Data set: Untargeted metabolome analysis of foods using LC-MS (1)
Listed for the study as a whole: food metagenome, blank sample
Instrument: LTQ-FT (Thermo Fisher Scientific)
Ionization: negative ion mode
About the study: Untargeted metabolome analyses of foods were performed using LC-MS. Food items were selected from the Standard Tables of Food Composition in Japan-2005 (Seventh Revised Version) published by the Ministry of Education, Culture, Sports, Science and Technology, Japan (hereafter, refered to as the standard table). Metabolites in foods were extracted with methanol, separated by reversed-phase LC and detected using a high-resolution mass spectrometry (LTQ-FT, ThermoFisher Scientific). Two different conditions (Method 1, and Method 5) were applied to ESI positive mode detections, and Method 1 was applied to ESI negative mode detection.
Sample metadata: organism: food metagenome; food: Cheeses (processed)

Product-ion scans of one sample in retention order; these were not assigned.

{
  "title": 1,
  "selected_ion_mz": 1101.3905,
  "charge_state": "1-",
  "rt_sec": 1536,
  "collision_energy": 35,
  "productMz": [512.3467, 641.3990, 728.4392, 985.3871, 1003.4160, 1004.4818],
  "ab": [803, 730, 598, 556, 10000, 6558]
}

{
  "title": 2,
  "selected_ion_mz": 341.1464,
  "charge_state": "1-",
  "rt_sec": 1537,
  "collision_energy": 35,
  "productMz": [131.0332, 208.1357, 226.0869, 323.1380],
  "ab": [723, 640, 10000, 2485]
}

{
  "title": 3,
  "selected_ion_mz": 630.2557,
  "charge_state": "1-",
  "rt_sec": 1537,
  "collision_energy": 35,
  "productMz": [224.0577, 238.1836, 255.1519, 366.2217, 373.1157, 481.3412, 483.3144, 484.1611, 595.2018, 612.2961, 613.3146],
  "ab": [1417, 721, 855, 519, 1398, 1766, 801, 527, 558, 10000, 6211]
}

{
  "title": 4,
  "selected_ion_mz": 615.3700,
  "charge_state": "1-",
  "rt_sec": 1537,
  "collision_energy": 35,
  "productMz": [455.4549, 456.5388, 552.4286, 553.4186, 570.4313, 571.4557],
  "ab": [2220, 570, 2505, 715, 10000, 2952]
}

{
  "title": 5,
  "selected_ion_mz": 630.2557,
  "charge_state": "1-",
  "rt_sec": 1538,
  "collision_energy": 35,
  "productMz": [224.1446, 238.2359, 255.2453, 256.2740, 366.3240, 370.2739, 373.2899, 481.3879, 483.3073, 595.2766, 612.3671, 613.3436],
  "ab": [1420, 497, 627, 473, 567, 403, 1141, 1769, 944, 561, 10000, 4409]
}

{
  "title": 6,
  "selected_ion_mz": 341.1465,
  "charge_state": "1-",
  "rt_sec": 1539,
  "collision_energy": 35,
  "productMz": [131.0277, 208.1068, 226.0912, 323.1311],
  "ab": [773, 742, 10000, 2712]
}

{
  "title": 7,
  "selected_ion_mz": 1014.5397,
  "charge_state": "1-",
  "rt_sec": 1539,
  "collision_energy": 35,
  "productMz": [970.5305],
  "ab": [10000]
}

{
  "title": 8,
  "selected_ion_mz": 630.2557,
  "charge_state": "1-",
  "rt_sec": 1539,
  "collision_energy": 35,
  "productMz": [224.0335, 238.1599, 255.1793, 256.2241, 259.0678, 366.2906, 370.3443, 373.2386, 481.3055, 482.3159, 483.3651, 484.3315, 595.4114, 612.2983, 613.3339, 614.3354],
  "ab": [1501, 547, 811, 601, 403, 493, 462, 1294, 1979, 1082, 665, 862, 404, 8472, 10000, 3491]
}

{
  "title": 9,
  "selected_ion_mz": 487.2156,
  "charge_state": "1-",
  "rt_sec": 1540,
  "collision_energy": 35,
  "productMz": [224.0778, 241.2618, 259.1026, 338.2557, 355.1916, 356.2537, 373.3023, 452.3189, 453.2339, 468.6741, 469.2911, 470.2867],
  "ab": [4058, 470, 1230, 1028, 10000, 3159, 469, 849, 525, 931, 6255, 8579]
}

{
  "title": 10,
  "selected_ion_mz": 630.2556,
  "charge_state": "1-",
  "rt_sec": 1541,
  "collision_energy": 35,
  "productMz": [224.1474, 238.1303, 255.1206, 366.3690, 370.2137, 373.3232, 384.2581, 387.3804, 481.3325, 483.2629, 484.3196, 595.3618, 612.3083, 613.3930],
  "ab": [1404, 685, 809, 490, 549, 1106, 431, 438, 2106, 795, 587, 412, 10000, 5391]
}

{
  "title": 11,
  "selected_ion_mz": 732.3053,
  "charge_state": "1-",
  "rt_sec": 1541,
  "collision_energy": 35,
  "productMz": [369.2394, 467.3210, 696.4039, 714.3471],
  "ab": [630, 865, 468, 10000]
}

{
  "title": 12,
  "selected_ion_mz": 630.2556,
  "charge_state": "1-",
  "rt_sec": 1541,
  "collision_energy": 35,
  "productMz": [224.1158, 225.0543, 238.1432, 255.1998, 256.2394, 366.2264, 373.1719, 481.3082, 482.2715, 483.1802, 484.3282, 612.3138, 613.3354, 614.3184],
  "ab": [1541, 401, 542, 499, 468, 662, 717, 1556, 912, 630, 608, 5659, 10000, 3176]
}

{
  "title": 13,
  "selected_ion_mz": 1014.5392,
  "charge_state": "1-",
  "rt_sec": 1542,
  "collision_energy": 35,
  "productMz": [970.5275],
  "ab": [10000]
}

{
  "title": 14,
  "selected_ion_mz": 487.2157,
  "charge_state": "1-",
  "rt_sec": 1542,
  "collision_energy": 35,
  "productMz": [224.0463, 241.1502, 259.1332, 338.2722, 355.1678, 356.1878, 373.2743, 452.1181, 453.2162, 469.2362, 470.2625],
  "ab": [4124, 576, 1583, 1063, 10000, 3335, 746, 1006, 668, 7437, 7944]
}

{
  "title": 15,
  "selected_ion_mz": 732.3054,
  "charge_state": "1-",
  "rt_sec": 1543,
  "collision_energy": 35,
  "productMz": [369.3149, 467.3462, 696.3513, 714.3795],
  "ab": [624, 844, 510, 10000]
}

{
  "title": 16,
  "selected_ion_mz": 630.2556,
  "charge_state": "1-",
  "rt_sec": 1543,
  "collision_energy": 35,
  "productMz": [224.1152, 238.1897, 255.1836, 256.2503, 373.1974, 481.3066, 482.3249, 483.3505, 484.2734, 595.3191, 612.3259, 613.2895, 614.2963],
  "ab": [1393, 572, 635, 540, 1075, 2181, 559, 716, 610, 430, 10000, 7715, 1538]
}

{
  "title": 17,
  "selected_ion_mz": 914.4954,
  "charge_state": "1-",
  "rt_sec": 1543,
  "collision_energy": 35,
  "productMz": [336.2296, 354.2864, 451.3668, 469.1884, 539.4379, 557.3771, 558.5229, 636.3377, 654.4037, 711.4267, 783.3912, 896.5370, 897.6148],
  "ab": [604, 3750, 1707, 756, 556, 980, 450, 782, 9326, 10000, 549, 4792, 1035]
}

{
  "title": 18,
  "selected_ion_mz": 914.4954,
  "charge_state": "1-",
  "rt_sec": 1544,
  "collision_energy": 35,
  "productMz": [336.2869, 354.2913, 355.3297, 451.2924, 452.4252, 469.3679, 539.3903, 557.3904, 558.4451, 636.4125, 654.4418, 655.5071, 711.4611, 712.5097, 783.4471, 896.5458, 897.5251, 898.5312],
  "ab": [657, 3645, 784, 2202, 432, 659, 426, 866, 746, 610, 9414, 2983, 10000, 3105, 663, 4836, 2969, 456]
}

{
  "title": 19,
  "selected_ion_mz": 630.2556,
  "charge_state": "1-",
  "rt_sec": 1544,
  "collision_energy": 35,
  "productMz": [224.0759, 225.0684, 238.1605, 255.1033, 256.1647, 373.1531, 374.2054, 481.4789, 482.3142, 483.3392, 484.2956, 485.3019, 597.3011, 613.3533, 614.3311, 615.3487],
  "ab": [1065, 564, 630, 657, 627, 640, 798, 952, 1456, 663, 624, 754, 467, 10000, 9761, 2988]
}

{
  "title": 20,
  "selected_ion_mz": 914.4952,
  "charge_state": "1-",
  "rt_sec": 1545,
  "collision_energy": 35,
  "productMz": [336.3695, 354.2967, 451.3203, 469.3261, 539.5587, 557.4335, 558.4993, 636.3768, 654.4281, 711.4063, 783.4616, 896.4990, 897.5895],
  "ab": [670, 3154, 2024, 553, 531, 806, 408, 604, 10000, 9673, 545, 5273, 1459]
}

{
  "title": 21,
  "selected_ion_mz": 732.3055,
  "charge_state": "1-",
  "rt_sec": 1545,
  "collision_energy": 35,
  "productMz": [369.2353, 467.3177, 696.2957, 714.3633],
  "ab": [579, 952, 476, 10000]
}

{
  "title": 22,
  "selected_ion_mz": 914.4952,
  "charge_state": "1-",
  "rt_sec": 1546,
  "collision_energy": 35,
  "productMz": [336.3001, 354.2793, 355.3186, 451.2787, 452.3034, 469.2809, 557.4625, 558.4464, 600.5053, 636.5035, 654.4419, 655.5115, 711.4608, 712.4578, 783.4143, 896.5098, 897.4907, 898.5714],
  "ab": [739, 3855, 656, 2198, 474, 660, 963, 661, 473, 412, 10000, 2825, 9937, 3254, 671, 4421, 3115, 548]
}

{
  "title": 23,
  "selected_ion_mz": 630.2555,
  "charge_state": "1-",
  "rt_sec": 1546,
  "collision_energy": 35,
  "productMz": [224.1134, 225.1454, 238.1632, 255.1727, 256.2539, 373.2491, 374.2449, 481.2669, 482.2891, 483.3218, 484.2380, 485.2834, 596.3237, 613.3065, 614.3310, 615.3685],
  "ab": [1177, 599, 482, 514, 555, 605, 617, 1016, 1746, 626, 638, 783, 478, 10000, 9985, 2966]
}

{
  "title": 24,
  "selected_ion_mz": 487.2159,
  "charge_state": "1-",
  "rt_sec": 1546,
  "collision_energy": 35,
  "productMz": [224.1304, 259.1595, 337.2902, 338.1925, 355.2535, 356.2069, 373.3306, 452.2758, 453.1250, 469.2701, 470.3448],
  "ab": [3884, 1157, 525, 865, 10000, 3167, 618, 596, 615, 5630, 8140]
}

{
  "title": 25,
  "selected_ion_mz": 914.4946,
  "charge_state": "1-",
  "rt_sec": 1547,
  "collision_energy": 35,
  "productMz": [336.2537, 354.3246, 451.2894, 469.3127, 539.4402, 557.4312, 636.4568, 654.5302, 711.5049, 783.4526, 896.4999, 897.6020],
  "ab": [663, 3599, 1842, 441, 538, 1116, 728, 9038, 10000, 424, 5381, 1289]
}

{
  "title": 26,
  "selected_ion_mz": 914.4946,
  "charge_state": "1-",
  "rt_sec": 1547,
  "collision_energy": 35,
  "productMz": [336.2928, 354.3252, 355.3521, 451.2906, 452.3040, 469.3076, 539.5103, 557.3839, 558.3909, 636.4119, 654.4716, 655.4387, 711.4439, 712.5472, 783.3493, 896.4997, 897.5288, 898.5895],
  "ab": [668, 3472, 601, 2150, 432, 660, 406, 760, 520, 620, 10000, 2676, 9487, 3274, 673, 4783, 3167, 507]
}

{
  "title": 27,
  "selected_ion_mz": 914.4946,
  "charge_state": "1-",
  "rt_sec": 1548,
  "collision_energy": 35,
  "productMz": [354.3161, 355.3519, 451.2698, 452.2968, 540.4028, 558.4138, 559.5373, 637.4428, 654.4547, 655.4335, 656.5560, 711.4454, 712.4794, 713.5315, 784.3699, 897.5597, 898.5639, 899.6354],
  "ab": [2986, 2632, 1271, 1384, 604, 931, 673, 621, 4360, 9932, 3354, 3176, 10000, 4573, 843, 6177, 4502, 762]
}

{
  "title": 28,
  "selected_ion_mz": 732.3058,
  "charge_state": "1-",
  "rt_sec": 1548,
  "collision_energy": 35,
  "productMz": [369.2462, 467.2405, 696.3846, 714.3996, 715.3519],
  "ab": [575, 1027, 529, 10000, 3325]
}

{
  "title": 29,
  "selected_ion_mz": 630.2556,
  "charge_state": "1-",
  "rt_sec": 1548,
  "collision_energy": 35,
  "productMz": [224.0651, 238.2330, 255.0891, 256.1228, 257.2165, 374.0946, 375.2584, 481.2844, 482.3551, 483.2862, 484.2693, 485.3554, 597.2502, 613.3316, 614.3484, 615.3413],
  "ab": [904, 529, 645, 426, 437, 600, 555, 679, 909, 823, 430, 518, 546, 4529, 10000, 3740]
}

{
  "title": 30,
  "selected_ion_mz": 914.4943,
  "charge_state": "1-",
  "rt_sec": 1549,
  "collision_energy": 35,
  "productMz": [336.3042, 354.2529, 355.3269, 451.3370, 452.2985, 470.3350, 558.4675, 637.4769, 654.4697, 655.4791, 656.5380, 711.5632, 712.4794, 713.5046, 784.4470, 897.4534, 898.5015, 899.6669],
  "ab": [488, 3035, 2339, 1229, 1454, 583, 1028, 541, 3789, 9316, 2251, 3010, 10000, 2671, 649, 6050, 3672, 521]
}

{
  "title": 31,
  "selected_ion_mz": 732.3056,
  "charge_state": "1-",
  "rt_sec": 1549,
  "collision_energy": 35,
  "productMz": [369.2606, 467.1877, 696.3209, 714.3842, 715.3379],
  "ab": [619, 775, 484, 10000, 3301]
}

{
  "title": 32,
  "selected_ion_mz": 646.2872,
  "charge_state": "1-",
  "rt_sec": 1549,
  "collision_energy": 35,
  "productMz": [558.4059, 602.2936, 628.2831],
  "ab": [1840, 10000, 404]
}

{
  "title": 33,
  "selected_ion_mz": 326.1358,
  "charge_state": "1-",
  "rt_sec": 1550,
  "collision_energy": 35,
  "productMz": [225.0967, 282.1490],
  "ab": [724, 10000]
}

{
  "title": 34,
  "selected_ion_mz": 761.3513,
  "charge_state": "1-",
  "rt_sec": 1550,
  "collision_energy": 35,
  "productMz": [466.3888, 614.3624, 725.3911, 726.4379, 743.3536],
  "ab": [1812, 444, 623, 1105, 10000]
}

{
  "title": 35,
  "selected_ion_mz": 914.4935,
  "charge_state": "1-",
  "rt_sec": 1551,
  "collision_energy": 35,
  "productMz": [336.3058, 354.3135, 355.3525, 451.2953, 452.3029, 540.5114, 557.4542, 558.4403, 654.4980, 655.4496, 656.5054, 711.4887, 712.4739, 713.4527, 784.5096, 897.5106, 898.5308, 899.5458],
  "ab": [571, 2534, 1909, 1360, 1266, 536, 514, 1125, 3333, 9185, 2006, 2622, 10000, 2708, 617, 4971, 3479, 539]
}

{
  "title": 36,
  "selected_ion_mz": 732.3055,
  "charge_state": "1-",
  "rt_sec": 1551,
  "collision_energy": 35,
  "productMz": [369.2466, 467.2506, 696.3298, 714.3987, 715.3470],
  "ab": [602, 781, 475, 10000, 3186]
}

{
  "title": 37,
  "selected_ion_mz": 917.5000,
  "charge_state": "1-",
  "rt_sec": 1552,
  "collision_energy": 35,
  "productMz": [354.3460, 355.3428, 356.3040, 452.2880, 453.2854, 558.5106, 559.4688, 654.4285, 655.5176, 656.4796, 657.5484, 711.4178, 712.4964, 713.4910, 714.4843, 785.4504, 898.5466, 899.5585],
  "ab": [2225, 2371, 1168, 1628, 1245, 795, 851, 2128, 5879, 8423, 2452, 1047, 4180, 10000, 3042, 867, 7393, 4763]
}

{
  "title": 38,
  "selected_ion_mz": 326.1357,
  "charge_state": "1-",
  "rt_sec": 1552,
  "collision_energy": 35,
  "productMz": [117.9503, 225.0872, 282.1453],
  "ab": [411, 640, 10000]
}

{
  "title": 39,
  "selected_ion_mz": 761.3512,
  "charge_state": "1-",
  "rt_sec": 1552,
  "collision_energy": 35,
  "productMz": [466.3607, 484.4874, 614.4709, 725.4332, 726.3969, 743.3431],
  "ab": [1952, 400, 447, 653, 1322, 10000]
}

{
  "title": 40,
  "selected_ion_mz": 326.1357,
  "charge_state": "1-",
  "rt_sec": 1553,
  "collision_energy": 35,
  "productMz": [225.0656, 282.1477],
  "ab": [565, 10000]
}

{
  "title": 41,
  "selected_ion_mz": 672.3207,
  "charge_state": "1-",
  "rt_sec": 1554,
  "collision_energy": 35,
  "productMz": [610.4267, 628.3757, 654.3616],
  "ab": [1147, 10000, 842]
}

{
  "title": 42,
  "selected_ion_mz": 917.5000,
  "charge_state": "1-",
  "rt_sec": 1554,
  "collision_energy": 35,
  "productMz": [354.3602, 355.2810, 356.3609, 452.3032, 453.3862, 558.4141, 559.5980, 654.5626, 655.4983, 656.4108, 657.4824, 711.3820, 712.4514, 713.4415, 714.5309, 898.5203, 899.4916, 900.5298],
  "ab": [2223, 2415, 1646, 1840, 1158, 917, 883, 2278, 5298, 9312, 4968, 894, 3887, 10000, 6587, 5737, 7095, 1525]
}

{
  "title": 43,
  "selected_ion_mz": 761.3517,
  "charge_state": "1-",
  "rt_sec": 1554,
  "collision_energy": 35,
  "productMz": [466.4261, 557.9049, 597.3732, 725.3569, 726.3835, 743.3630],
  "ab": [1785, 427, 473, 701, 1637, 10000]
}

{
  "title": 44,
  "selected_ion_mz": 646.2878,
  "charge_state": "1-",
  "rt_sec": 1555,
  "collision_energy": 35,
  "productMz": [558.4070, 602.2446, 628.4285],
  "ab": [2156, 10000, 514]
}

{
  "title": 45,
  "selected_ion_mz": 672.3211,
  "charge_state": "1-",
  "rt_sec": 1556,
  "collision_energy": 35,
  "productMz": [571.3243, 598.5009, 610.4059, 628.3888, 642.4645, 654.3724],
  "ab": [412, 481, 1066, 10000, 409, 1008]
}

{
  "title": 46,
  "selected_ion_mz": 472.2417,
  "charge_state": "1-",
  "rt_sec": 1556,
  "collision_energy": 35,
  "productMz": [339.2925, 340.2512, 357.2601, 436.2780, 454.2650, 455.2364],
  "ab": [2847, 712, 4102, 460, 10000, 1230]
}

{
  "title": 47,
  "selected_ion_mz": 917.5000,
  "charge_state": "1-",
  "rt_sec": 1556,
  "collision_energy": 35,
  "productMz": [354.3001, 355.3788, 356.3405, 452.3035, 453.2907, 558.3914, 654.4118, 655.4716, 656.4472, 657.4370, 711.7320, 712.4984, 713.4720, 714.4455, 785.4633, 898.5231, 899.4955, 900.5779],
  "ab": [2460, 2708, 1152, 1442, 1160, 815, 1941, 5576, 8535, 3071, 1583, 3484, 10000, 4937, 842, 5664, 5610, 1191]
}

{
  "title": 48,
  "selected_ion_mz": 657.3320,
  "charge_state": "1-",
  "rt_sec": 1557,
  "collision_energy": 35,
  "productMz": [238.1334, 285.2953, 369.3142, 382.3099, 509.3010, 510.4117, 526.4166, 528.4090, 543.3508, 615.5872, 623.3609, 639.3239, 640.3694],
  "ab": [1523, 801, 5464, 514, 528, 529, 2087, 4304, 797, 1024, 2874, 2209, 10000]
}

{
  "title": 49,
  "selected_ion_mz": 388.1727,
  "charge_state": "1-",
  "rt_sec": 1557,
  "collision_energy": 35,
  "productMz": [127.9517, 145.9881, 241.1575, 259.1328, 344.1227, 369.7038, 370.3400],
  "ab": [2649, 933, 7031, 10000, 588, 638, 6240]
}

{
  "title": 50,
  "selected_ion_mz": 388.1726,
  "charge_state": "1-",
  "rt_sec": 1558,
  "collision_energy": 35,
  "productMz": [127.9640, 146.0797, 241.2238, 259.1177, 370.2047],
  "ab": [2732, 752, 6250, 10000, 6265]
}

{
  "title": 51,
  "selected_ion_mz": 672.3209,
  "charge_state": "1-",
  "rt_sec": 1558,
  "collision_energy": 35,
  "productMz": [571.3402, 610.4691, 628.3759, 654.3530],
  "ab": [473, 1188, 10000, 1075]
}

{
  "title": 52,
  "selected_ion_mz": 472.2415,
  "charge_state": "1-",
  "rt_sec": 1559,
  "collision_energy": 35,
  "productMz": [339.3192, 340.2928, 357.3376, 436.2470, 454.3007, 455.2265],
  "ab": [2866, 663, 3718, 493, 10000, 1146]
}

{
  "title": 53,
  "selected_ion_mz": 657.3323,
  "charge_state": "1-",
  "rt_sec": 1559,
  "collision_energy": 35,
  "productMz": [238.1034, 285.2487, 369.3214, 382.2988, 509.4103, 510.4603, 525.7809, 526.4800, 528.4312, 543.4024, 615.4811, 623.3726, 639.4557, 640.4905],
  "ab": [1489, 799, 5898, 714, 726, 519, 405, 2544, 5073, 1085, 1749, 3862, 2607, 10000]
}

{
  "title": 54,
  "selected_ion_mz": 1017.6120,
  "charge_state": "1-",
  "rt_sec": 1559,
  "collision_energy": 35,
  "productMz": [371.3782, 403.3773, 465.4316, 612.4089, 613.5648, 625.6716, 662.5709, 741.6113, 790.4865, 808.5938, 814.0978, 852.5527, 869.8960, 870.5500, 887.5573, 982.7566, 999.6958, 1000.6819],
  "ab": [442, 5005, 859, 483, 826, 903, 741, 591, 9087, 1506, 419, 4739, 544, 4072, 3276, 429, 8662, 10000]
}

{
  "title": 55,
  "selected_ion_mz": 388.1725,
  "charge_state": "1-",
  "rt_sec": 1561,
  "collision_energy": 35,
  "productMz": [128.0021, 146.0445, 241.1466, 259.1556, 370.2477],
  "ab": [2612, 810, 6519, 10000, 6030]
}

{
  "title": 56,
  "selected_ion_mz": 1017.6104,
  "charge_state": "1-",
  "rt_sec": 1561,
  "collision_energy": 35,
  "productMz": [371.3102, 403.2404, 465.2912, 613.5266, 625.5267, 662.6080, 722.6002, 790.5483, 808.6632, 852.5759, 869.7516, 870.6721, 887.5344, 982.6973, 999.6536, 1000.6204],
  "ab": [535, 3525, 985, 1349, 491, 751, 477, 10000, 1786, 3552, 720, 3989, 2739, 469, 6724, 9888]
}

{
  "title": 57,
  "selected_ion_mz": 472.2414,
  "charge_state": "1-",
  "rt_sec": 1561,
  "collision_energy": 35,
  "productMz": [339.2763, 340.2701, 357.2571, 436.2704, 454.2844, 455.2756],
  "ab": [2534, 660, 3672, 511, 10000, 1409]
}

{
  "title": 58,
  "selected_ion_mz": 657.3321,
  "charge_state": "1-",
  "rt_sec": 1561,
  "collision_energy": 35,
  "productMz": [238.1360, 285.2784, 369.2333, 382.3202, 492.3401, 509.3311, 510.3470, 526.2548, 528.3331, 543.4219, 615.3755, 622.9343, 623.5357, 639.4991, 640.4189],
  "ab": [1619, 897, 5698, 511, 448, 428, 602, 2402, 4824, 1249, 1589, 650, 2433, 2666, 10000]
}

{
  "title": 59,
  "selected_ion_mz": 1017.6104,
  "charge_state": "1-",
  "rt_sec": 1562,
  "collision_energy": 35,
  "productMz": [403.2992, 404.3442, 465.3071, 613.5380, 662.5152, 790.5601, 791.6249, 808.6213, 809.6929, 852.5490, 853.6071, 870.5420, 871.5919, 887.5757, 888.5029, 999.5657, 1000.6027, 1001.6160],
  "ab": [2805, 650, 698, 986, 665, 5776, 3635, 1032, 648, 2179, 1848, 2622, 2150, 2021, 863, 3281, 10000, 5698]
}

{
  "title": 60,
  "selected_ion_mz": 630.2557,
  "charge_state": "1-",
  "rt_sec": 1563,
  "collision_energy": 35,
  "productMz": [224.0489, 238.2125, 255.1741, 256.1391, 366.2264, 370.3354, 373.1727, 481.3474, 483.3157, 484.3231, 595.3091, 612.3276, 613.2589],
  "ab": [1630, 623, 800, 553, 495, 406, 1179, 2167, 682, 488, 465, 10000, 5034]
}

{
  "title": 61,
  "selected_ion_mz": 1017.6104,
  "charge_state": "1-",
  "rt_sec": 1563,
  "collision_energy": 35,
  "productMz": [371.4059, 403.2607, 465.4175, 613.5916, 625.6349, 662.5005, 790.5374, 808.6274, 852.6202, 870.5547, 887.5220, 955.7186, 982.4951, 999.6953, 1000.6187],
  "ab": [458, 3152, 806, 853, 405, 1091, 9229, 1454, 3938, 5718, 3218, 456, 466, 6733, 10000]
}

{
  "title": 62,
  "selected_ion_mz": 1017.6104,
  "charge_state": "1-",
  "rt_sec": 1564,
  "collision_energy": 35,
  "productMz": [403.2789, 404.3652, 465.3248, 613.6160, 662.5095, 790.5427, 791.5592, 808.6600, 809.6685, 852.6107, 853.6361, 870.5137, 871.6340, 887.6017, 888.6543, 999.7697, 1000.6357, 1001.7039],
  "ab": [3215, 797, 849, 847, 966, 7456, 3521, 1274, 575, 3347, 1665, 3296, 1740, 1929, 1389, 5869, 10000, 4875]
}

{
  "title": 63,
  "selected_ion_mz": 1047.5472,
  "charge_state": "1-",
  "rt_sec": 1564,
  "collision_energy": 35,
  "productMz": [354.3576, 469.4144, 598.4767, 803.5664, 900.5786, 901.6021, 918.6025, 1029.5042, 1030.5327],
  "ab": [640, 674, 1572, 1240, 8203, 534, 10000, 2045, 6104]
}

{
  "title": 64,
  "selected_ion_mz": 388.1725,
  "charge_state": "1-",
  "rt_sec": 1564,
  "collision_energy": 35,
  "productMz": [127.9543, 146.0618, 241.1465, 242.2409, 259.1571, 260.1762, 370.2083, 371.3072],
  "ab": [2744, 798, 6021, 1432, 10000, 2161, 6426, 2029]
}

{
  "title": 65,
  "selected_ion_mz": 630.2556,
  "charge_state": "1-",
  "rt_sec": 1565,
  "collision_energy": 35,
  "productMz": [224.0204, 238.1278, 255.2454, 256.2398, 259.1431, 366.2042, 373.1856, 481.2941, 483.2964, 484.2740, 595.3697, 612.3005, 613.3848],
  "ab": [1344, 656, 690, 402, 408, 483, 1331, 2102, 717, 635, 502, 10000, 6006]
}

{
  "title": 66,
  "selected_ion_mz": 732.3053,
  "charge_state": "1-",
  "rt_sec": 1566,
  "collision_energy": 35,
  "productMz": [369.2374, 467.2552, 696.4402, 714.3527],
  "ab": [614, 827, 493, 10000]
}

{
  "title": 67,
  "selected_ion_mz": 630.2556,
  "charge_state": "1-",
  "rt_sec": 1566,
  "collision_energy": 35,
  "productMz": [224.1001, 238.2119, 255.1542, 256.2756, 259.0449, 366.2211, 373.2170, 374.2931, 481.2818, 482.3412, 483.3176, 484.2855, 595.3878, 600.4678, 612.3505, 613.2976, 614.3470],
  "ab": [1646, 565, 830, 728, 480, 493, 1132, 419, 2069, 1006, 791, 820, 462, 520, 9873, 10000, 3247]
}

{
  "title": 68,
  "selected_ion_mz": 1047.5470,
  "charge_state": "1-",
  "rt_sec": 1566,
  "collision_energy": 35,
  "productMz": [354.4147, 469.3626, 598.4260, 803.7181, 900.5203, 901.5865, 918.5541, 1029.5457, 1030.5413],
  "ab": [735, 547, 1500, 1060, 8120, 569, 10000, 1803, 6260]
}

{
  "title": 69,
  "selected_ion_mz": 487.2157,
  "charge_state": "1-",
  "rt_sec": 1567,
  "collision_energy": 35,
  "productMz": [224.1327, 259.0722, 338.2080, 355.2348, 356.1905, 373.2607, 452.5147, 453.1886, 469.2045, 470.2173],
  "ab": [3784, 1320, 1052, 10000, 3540, 608, 701, 510, 6846, 7480]
}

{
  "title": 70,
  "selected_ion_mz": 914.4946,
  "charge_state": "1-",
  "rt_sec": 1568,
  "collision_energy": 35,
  "productMz": [336.3667, 354.3070, 451.3430, 469.3146, 539.3832, 557.4605, 636.4054, 654.4443, 711.4230, 783.5451, 896.4853, 897.6128],
  "ab": [925, 3533, 1964, 501, 562, 1059, 595, 10000, 9512, 614, 4590, 1119]
}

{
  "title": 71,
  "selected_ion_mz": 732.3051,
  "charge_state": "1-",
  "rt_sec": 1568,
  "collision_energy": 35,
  "productMz": [369.3021, 467.2328, 696.3604, 714.3795],
  "ab": [601, 969, 505, 10000]
}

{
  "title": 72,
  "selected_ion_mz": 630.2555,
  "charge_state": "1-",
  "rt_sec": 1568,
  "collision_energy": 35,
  "productMz": [224.1170, 238.2517, 255.2425, 256.2482, 366.2151, 373.2777, 481.3146, 483.3028, 484.3356, 595.4290, 600.5338, 612.3275, 613.3539],
  "ab": [1230, 500, 677, 418, 424, 973, 1987, 780, 411, 480, 497, 10000, 4700]
}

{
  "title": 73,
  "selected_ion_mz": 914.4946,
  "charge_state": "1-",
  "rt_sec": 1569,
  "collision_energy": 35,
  "productMz": [336.2924, 354.3277, 355.3506, 451.2841, 452.3658, 469.2722, 539.5169, 557.4212, 558.4911, 636.3757, 654.4415, 655.5639, 711.4773, 712.4542, 783.3847, 896.5139, 897.5222, 898.6407],
  "ab": [847, 3760, 771, 2079, 404, 653, 431, 1030, 522, 560, 10000, 3022, 9580, 3535, 605, 4573, 3293, 583]
}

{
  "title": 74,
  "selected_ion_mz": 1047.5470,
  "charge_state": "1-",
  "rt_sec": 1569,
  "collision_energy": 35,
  "productMz": [354.3638, 469.2519, 598.4031, 803.5468, 900.5436, 901.4731, 918.5662, 1029.6420, 1030.5664],
  "ab": [744, 486, 1420, 1399, 7725, 515, 10000, 2306, 5103]
}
